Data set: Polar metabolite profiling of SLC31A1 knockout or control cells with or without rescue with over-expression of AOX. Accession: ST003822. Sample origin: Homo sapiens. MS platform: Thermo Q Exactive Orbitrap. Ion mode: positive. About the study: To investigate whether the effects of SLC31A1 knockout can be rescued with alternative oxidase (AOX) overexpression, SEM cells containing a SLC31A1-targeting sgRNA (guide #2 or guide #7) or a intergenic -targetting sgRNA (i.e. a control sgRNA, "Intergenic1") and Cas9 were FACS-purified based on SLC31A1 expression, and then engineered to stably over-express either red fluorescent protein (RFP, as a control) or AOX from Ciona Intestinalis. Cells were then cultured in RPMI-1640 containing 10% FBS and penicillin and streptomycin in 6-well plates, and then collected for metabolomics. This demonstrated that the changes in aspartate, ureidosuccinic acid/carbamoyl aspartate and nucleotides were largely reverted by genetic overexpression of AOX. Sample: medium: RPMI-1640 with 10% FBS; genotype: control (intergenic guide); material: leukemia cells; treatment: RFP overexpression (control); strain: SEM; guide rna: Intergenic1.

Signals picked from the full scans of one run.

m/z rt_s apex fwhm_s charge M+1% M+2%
368.081 770 4.8e4 31 - - -
398.072 770 4.6e4 25 - - -
520.104 770 3.8e4 18 - - -
539.086 770 3.6e4 42 - - -
593.095 770 2.9e4 28 - - -
507.097 770 2.4e4 28 - - -
557.073 771 3.8e4 26 - - -
552.120 773 4.2e4 54 - - -
561.104 774 2.5e4 68 - - -
172.982 776 1.1e5 20 - - -
175.144 776 3.2e4 20 - - -
190.993 776 2.9e4 20 - - -
356.081 777 1.8e5 17 - - -
373.036 777 4.0e4 45 - - -
605.095 777 2.5e4 37 - - -
339.054 779 1.7e5 31 1 13 -
443.094 779 6.6e4 31 - - -
533.114 779 4.5e4 39 - - -
425.083 779 3.4e4 79 - - -
386.092 780 3.2e4 22 - - -
391.047 782 6.7e4 20 - - -
457.058 782 4.3e4 66 - - -
491.064 782 3.5e4 99 - - -
232.081 782 3.3e4 14 - - -
474.084 782 2.6e4 42 - - -
988.819 784 3.4e4 20 - - -
547.093 784 3.2e4 62 - - -
993.701 784 2.7e4 12 - - -
309.045 784 2.5e4 8 - - -
234.982 785 9.3e4 25 - - -
678.124 785 3.3e4 17 1 53 -
414.087 785 2.6e4 40 - - -
421.060 787 2.7e4 42 - - -
573.104 787 2.5e4 26 - - -
359.000 788 2.7e4 12 - - -
988.759 790 3.8e4 11 - - -
338.071 793 1.6e5 19 1 13 -
343.026 793 9.6e4 19 1 21 -
988.701 793 3.1e4 14 - - -
193.002 793 2.4e4 246 - - -
168.123 797 3.4e4 325 - - -
514.103 797 3.0e4 111 - - -
654.129 799 4.9e4 14 - - -
367.093 799 4.8e4 57 - - -
194.045 801 2.5e5 12 1 10 -
380.129 801 6.9e4 9 - - -
385.072 801 5.3e4 17 - - -
660.170 801 4.7e4 9 - - -
988.642 801 4.1e4 15 - - -
362.029 801 4.0e4 12 - - -
176.034 801 4.0e4 12 - - -
73.902 801 2.8e4 8 - - -
129.018 801 2.7e4 19 - - -
400.053 801 2.6e4 15 - - -
276.071 802 2.7e5 12 1 11 -
212.055 802 1.8e5 12 - - -
286.055 802 1.6e5 12 1 16 -
258.061 802 1.3e5 12 - - -
339.102 802 6.4e4 12 - - -
322.056 802 5.4e4 12 - - -
240.050 802 4.7e4 12 - - -
322.095 802 4.3e4 11 - - -
687.104 802 4.2e4 9 - - -
166.050 802 4.0e4 22 - - -
382.014 802 3.6e4 15 - - -
425.139 802 3.3e4 12 - - -
365.008 802 2.6e4 36 - - -
152.034 802 2.5e4 20 - - -
156.029 802 2.5e4 19 - - -
407.054 802 2.5e4 9 - - -
366.039 804 2.5e5 14 1 11 -
456.098 804 9.5e4 19 1 18 -
388.022 804 4.0e4 17 - - -
344.080 804 2.9e4 11 - - -
403.048 804 2.7e4 62 - - -
461.054 805 3.2e4 26 - - -
443.042 807 2.6e4 51 - - -
481.082 808 9.1e4 23 - - -
192.138 808 2.6e4 196 - - -
828.253 808 2.5e4 19 - - -
246.181 810 9.8e4 22 - - -
84.081 816 3.4e4 34 - - -
154.130 816 2.9e4 20 - - -
154.124 818 1.2e5 20 - - -
90.094 818 5.6e4 19 - - -
136.100 818 5.4e4 19 - - -
349.039 821 1.1e5 19 - - -
412.071 821 6.6e4 14 - - -
199.091 821 4.9e4 25 - - -
628.131 821 2.7e4 130 - - -
366.065 822 3.7e5 20 1 15 -
371.021 822 1.9e5 19 1 14 -
386.995 822 5.6e4 17 - - -
393.003 824 6.1e4 17 - - -
394.096 824 4.0e4 19 - - -
331.029 824 3.1e4 22 - - -
779.421 824 3.1e4 20 - - -
419.043 825 3.0e4 20 - - -
313.018 825 2.7e4 15 - - -
145.170 825 2.6e4 271 - - -
221.003 827 4.1e4 12 - - -
432.097 827 2.9e4 22 - - -
202.108 827 2.8e4 303 - - -
70.065 835 1.1e5 8 - - -
714.638 835 4.9e4 17 - - -
128.071 835 3.3e4 312 - - -
188.129 835 2.9e4 319 - - -
343.026 836 1.1e5 12 - - -
560.106 836 7.5e4 20 1 30 -
401.031 836 6.4e4 18 - - -
445.977 836 3.8e4 131 - - -
396.076 836 3.7e4 25 - - -
489.087 836 3.0e4 18 - - -
565.062 836 2.6e4 14 - - -
321.044 838 6.2e4 11 - - -
185.118 838 6.0e4 8 - - -
175.106 838 5.2e4 12 - - -
627.117 838 4.4e4 18 - - -
186.197 839 6.3e4 295 - - -
126.128 839 3.0e4 162 - - -
150.055 839 3.0e4 312 - - -
169.170 839 2.7e4 105 - - -
447.346 839 2.4e4 153 - - -
175.111 841 2.8e5 14 - - -
175.108 841 1.2e5 15 - - -
175.180 841 1.1e5 28 - - -
175.090 841 5.1e4 456 - - -
116.107 841 3.5e4 360 - - -
207.124 841 3.2e4 204 - - -
484.092 841 3.0e4 26 - - -
123.080 841 2.8e4 82 - - -
175.125 842 2.0e5 26 - - -
238.115 842 6.7e4 17 - - -
281.029 842 5.8e4 29 - - -
185.134 842 5.1e4 28 - - -
434.333 842 3.1e4 142 - - -
211.169 842 3.1e4 162 - - -
185.194 842 3.1e4 28 - - -
118.065 842 3.0e4 103 - - -
480.097 842 2.9e4 29 - - -
714.888 842 2.9e4 11 - - -
209.154 842 2.8e4 128 - - -
227.212 842 2.5e4 216 - - -
130.098 844 3.6e5 25 - - -
219.083 844 1.6e5 23 - - -
253.096 844 1.0e5 23 - - -
185.136 844 8.5e4 26 - - -
157.108 844 7.1e4 22 - - -
75.075 844 5.7e4 25 - - -
73.063 844 3.8e4 18 - - -
214.180 844 3.4e4 298 - - -
779.512 844 3.4e4 17 - - -
245.194 844 3.2e4 91 - - -
460.203 844 3.0e4 222 - - -
156.102 844 2.9e4 93 - - -
156.138 844 2.9e4 331 - - -
147.055 844 2.8e4 286 - - -
172.097 844 2.8e4 237 - - -
237.170 844 2.7e4 317 - - -
119.090 844 2.5e4 206 - - -
175.113 845 3.5e5 11 - - -
113.107 845 2.8e5 501 - - -
70.065 845 2.1e5 22 - - -
152.047 845 1.7e5 471 - - -
175.057 845 1.1e5 22 - - -
138.105 845 1.0e5 12 - - -
213.075 845 5.3e4 18 - - -
187.131 845 4.8e4 25 - - -
208.060 845 4.5e4 280 - - -
179.064 845 4.1e4 197 - - -
185.165 845 3.8e4 325 - - -
98.096 845 3.6e4 321 - - -
227.184 845 3.4e4 268 - - -
185.060 845 3.3e4 25 - - -
235.057 845 3.2e4 25 - - -
371.211 845 3.1e4 15 - - -
156.150 845 2.6e4 246 - - -
207.109 847 1.3e5 25 - - -
218.186 847 7.1e4 42 - - -
175.103 847 4.2e4 23 - - -
73.065 847 3.4e4 20 - - -
154.050 847 2.9e4 94 - - -
174.205 847 2.7e4 100 - - -
88.076 848 3.8e5 357 - - -
175.112 848 2.9e5 23 - - -
184.130 848 1.7e5 25 - - -
167.104 848 1.1e5 23 - - -
199.181 848 1.0e5 482 - - -
175.129 848 9.2e4 26 - - -
229.091 848 4.9e4 18 - - -
179.091 848 4.8e4 25 - - -
311.179 848 4.6e4 165 - - -
74.023 848 4.1e4 20 - - -
166.086 848 3.7e4 68 - - -
277.200 848 3.4e4 110 - - -
87.079 848 2.9e4 22 - - -
180.074 848 2.5e4 18 - - -
131.101 848 2.4e4 18 - - -
116.071 850 1.3e5 34 - - -
185.120 850 8.7e4 9 - - -
